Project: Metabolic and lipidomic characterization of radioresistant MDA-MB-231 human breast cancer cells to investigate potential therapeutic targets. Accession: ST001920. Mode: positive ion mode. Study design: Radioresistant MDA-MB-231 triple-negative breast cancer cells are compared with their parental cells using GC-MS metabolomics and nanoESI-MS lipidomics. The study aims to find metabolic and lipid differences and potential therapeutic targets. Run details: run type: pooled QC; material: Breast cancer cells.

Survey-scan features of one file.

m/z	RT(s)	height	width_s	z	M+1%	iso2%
802.3	101	4.5e4	1	-	-	-
1010.4	102	4.8e4	6	-	-	-
506.7	102	9.5e4	1	-	-	-
732.5	102	4.7e4	4	1	35	-
803.0	102	7.9e4	23	-	-	-
760.5	102	8.5e4	5	-	-	-
818.9	102	5.2e4	8	-	-	-
801.5	102	5.1e4	4	-	-	-
1011.2	102	1.1e5	8	-	-	-
507.6	102	4.2e4	6	-	-	-
786.2	103	6.6e4	2	-	-	-
1012.3	103	7.9e4	8	-	-	-
787.3	103	7.9e4	0	-	-	-
801.1	103	5.8e4	13	-	-	-
732.5	103	4.6e4	2	-	-	-
507.6	104	4.2e4	8	-	-	-
801.9	104	4.9e4	1	-	-	-
787.3	104	9.0e4	6	-	-	-
803.8	104	5.7e4	15	-	-	-
760.5	104	8.8e4	9	-	-	-
801.6	104	4.9e4	4	-	-	-
786.9	104	9.3e4	6	-	-	-
1011.7	105	7.8e4	3	-	-	-
1010.4	105	4.6e4	6	-	-	-
801.7	105	5.4e4	14	-	-	-
803.8	105	4.8e4	5	-	-	-
1010.6	106	5.4e4	1	-	-	-
760.7	106	6.0e4	1	-	-	-
761.4	106	4.4e4	8	-	-	-
788.2	106	6.3e4	9	-	-	-
1012.0	106	6.1e4	3	-	-	-
786.6	106	9.8e4	10	-	-	-
1011.2	106	1.0e5	16	-	-	-
786.3	106	6.0e4	1	-	-	-
732.5	106	4.9e4	5	-	-	-
758.5	107	3.8e4	3	-	-	-
819.0	107	5.5e4	8	1	53	-
803.1	107	7.9e4	6	-	-	-
1012.3	107	7.5e4	8	-	-	-
800.8	107	6.2e4	2	-	-	-
786.0	108	6.0e4	1	-	-	-
1009.0	108	3.5e4	6	-	-	-
787.3	108	9.9e4	12	-	-	-
1012.4	108	7.0e4	3	-	-	-
761.4	108	4.5e4	8	-	-	-
801.8	109	5.4e4	11	-	-	-
1013.3	109	4.1e4	5	-	-	-
800.8	109	6.1e4	9	-	-	-
818.5	109	3.9e4	2	-	-	-
800.6	109	5.6e4	2	-	-	-
804.3	109	4.1e4	5	-	-	-
594.9	110	3.9e4	4	-	-	-
819.0	110	4.8e4	9	-	-	-
732.5	110	4.9e4	4	-	-	-
1009.3	110	3.8e4	9	1	72	-
802.3	110	5.3e4	1	-	-	-
563.1	110	3.8e4	9	-	-	-
759.9	110	3.8e4	2	-	-	-
1012.1	111	9.0e4	6	-	-	-
788.3	111	6.2e4	10	-	-	-
732.5	111	5.3e4	2	-	-	-
787.9	111	6.5e4	6	-	-	-
788.6	111	5.3e4	12	-	-	-
507.6	112	4.5e4	3	-	-	-
1010.5	112	6.2e4	4	-	-	-
760.5	112	8.5e4	3	-	-	-
506.6	112	9.8e4	7	-	-	-
985.3	112	3.8e4	2	1	47	-
1013.4	112	4.5e4	5	-	-	-
802.8	113	7.8e4	4	-	-	-
786.2	113	6.8e4	2	-	-	-
803.3	113	5.9e4	1	1	71	-
803.1	114	7.5e4	10	1	55	-
732.5	114	4.7e4	4	-	-	-
1013.1	114	4.4e4	3	-	-	-
507.5	114	4.0e4	4	-	-	-
760.6	114	8.2e4	3	-	-	-
1012.5	114	5.8e4	1	-	-	-
787.7	114	6.5e4	2	-	-	-
804.0	114	4.6e4	1	-	-	-
785.8	114	3.6e4	6	-	-	-
800.8	114	4.9e4	3	-	-	-
761.9	114	4.0e4	1	-	-	-
802.2	114	4.7e4	3	-	-	-
787.4	115	9.1e4	13	-	-	-
803.3	115	6.1e4	2	-	-	-
506.6	115	1.0e5	4	-	-	-
789.2	115	3.9e4	9	-	-	-
1011.5	115	1.1e5	7	-	-	-
761.4	116	4.3e4	8	-	-	-
1012.7	116	5.7e4	1	-	-	-
803.9	116	5.2e4	9	-	-	-
732.4	117	4.7e4	1	-	-	-
804.2	117	4.4e4	4	-	-	-
787.5	118	8.7e4	7	-	-	-
507.6	118	4.2e4	4	-	-	-
802.1	118	4.8e4	2	-	-	-
1011.8	118	7.7e4	3	-	-	-
761.7	119	3.9e4	1	-	-	-
786.9	119	1.0e5	7	-	-	-
